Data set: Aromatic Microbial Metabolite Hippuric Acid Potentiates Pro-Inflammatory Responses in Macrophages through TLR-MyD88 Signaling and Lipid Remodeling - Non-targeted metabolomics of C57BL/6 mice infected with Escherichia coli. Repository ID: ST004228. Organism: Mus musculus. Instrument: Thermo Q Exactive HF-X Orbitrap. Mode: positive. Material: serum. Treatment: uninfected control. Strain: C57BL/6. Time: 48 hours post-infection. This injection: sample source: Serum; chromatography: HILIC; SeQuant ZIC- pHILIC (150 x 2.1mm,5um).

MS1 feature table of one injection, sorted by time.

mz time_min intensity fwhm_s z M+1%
98.0716 6.39 2.5e5 24 - -
171.1383 6.39 2.5e5 32 - -
300.1445 6.39 2.4e5 18 - -
172.1165 6.41 1.3e6 85 1 12
84.0811 6.41 8.2e5 27 - -
118.0974 6.41 7.5e5 10 - -
80.0497 6.41 6.9e5 21 - -
193.1340 6.41 6.2e5 28 - -
199.0640 6.41 4.3e5 11 - -
212.0805 6.41 3.7e5 11 - -
333.1693 6.41 2.4e5 10 - -
209.0925 6.43 5.7e6 7 - -
241.1551 6.43 1.4e6 108 1 14
343.1902 6.43 1.3e6 32 - -
212.0861 6.43 4.3e5 9 - -
91.1072 6.43 3.7e5 20 - -
82.0654 6.43 2.8e5 23 - -
180.1460 6.43 2.3e5 25 - -
239.1064 6.45 5.6e5 24 - -
87.0937 6.45 2.4e5 18 - -
212.0897 6.47 1.7e6 21 - -
192.0659 6.47 1.6e6 12 - -
69.0701 6.47 9.8e5 17 - -
240.1428 6.47 8.3e5 86 - -
168.0693 6.47 5.0e5 72 - -
212.0700 6.47 5.0e5 54 - -
139.1161 6.47 4.3e5 14 - -
138.0492 6.47 4.1e5 5 - -
105.0338 6.47 3.3e5 43 - -
249.1854 6.47 3.2e5 62 - -
228.1236 6.47 3.1e5 36 - -
94.0654 6.48 8.0e5 21 - -
115.0757 6.48 4.9e5 20 - -
209.1904 6.48 2.6e5 64 - -
113.0712 6.48 2.4e5 29 - -
120.0447 6.48 2.3e5 19 - -
176.1285 6.50 6.7e5 16 - -
146.0604 6.50 4.6e5 11 - -
141.1236 6.50 2.4e5 11 - -
212.1023 6.52 1.4e6 6 - -
132.1059 6.52 1.3e6 10 - -
136.0760 6.52 7.8e5 16 - -
212.1197 6.52 4.2e5 44 - -
369.0093 6.52 2.4e5 16 - -
100.0508 6.54 8.9e5 12 - -
276.1962 6.54 8.3e5 67 - -
196.0808 6.54 7.2e5 109 - -
210.0960 6.54 6.5e5 18 - -
127.1233 6.54 3.8e5 24 - -
218.1140 6.56 1.5e6 19 1 7
201.0874 6.56 8.3e5 20 - -
159.0768 6.56 5.8e5 16 - -
182.1027 6.56 5.7e5 16 - -
104.0531 6.58 6.2e6 3 - -
122.0815 6.58 3.7e6 86 - -
213.1238 6.58 4.4e5 40 - -
318.1915 6.58 3.2e5 11 - -
212.0770 6.58 2.6e5 41 - -
286.0765 6.58 2.5e5 14 - -
198.1130 6.58 2.4e5 56 - -
496.3403 6.60 9.5e5 5 - -
520.3405 6.60 6.8e5 11 - -
138.0583 6.60 5.7e5 12 - -
150.0717 6.60 4.0e5 20 - -
174.1241 6.60 3.0e5 17 - -
221.0925 6.60 2.7e5 25 - -
99.0556 6.60 2.3e5 45 - -
83.0606 6.62 1.2e6 53 - -
157.0612 6.62 1.0e6 33 - -
659.3367 6.62 5.0e5 8 - -
245.1864 6.62 2.7e5 12 - -
246.1340 6.62 2.4e5 64 - -
135.1019 6.64 5.8e6 89 - -
138.0493 6.64 4.0e6 6 - -
130.0614 6.64 1.7e6 12 - -
134.0603 6.64 9.8e5 24 - -
256.1659 6.64 4.5e5 65 - -
388.1905 6.64 4.3e5 18 - -
61.0109 6.64 3.6e5 7 - -
251.0471 6.64 3.4e5 8 - -
150.0472 6.64 2.6e5 15 - -
133.0285 6.64 2.4e5 10 - -
88.0760 6.65 4.3e6 53 - -
212.0901 6.65 1.3e6 29 - -
224.1133 6.65 8.6e5 14 - -
150.0537 6.65 8.1e5 9 - -
111.0669 6.65 5.8e5 69 - -
212.1126 6.65 3.1e5 36 - -
150.0685 6.65 2.9e5 18 - -
286.1150 6.67 7.5e5 15 - -
423.1833 6.67 5.0e5 52 - -
107.0657 6.67 4.5e5 20 - -
330.1705 6.67 4.2e5 24 - -
155.0754 6.67 3.3e5 20 - -
134.0315 6.67 3.1e5 6 - -
141.1138 6.69 6.4e6 18 - -
105.0743 6.69 2.2e6 33 - -
56.0498 6.69 6.6e5 10 - -
162.1128 6.69 3.8e5 23 - -
128.0709 6.69 2.4e5 53 - -
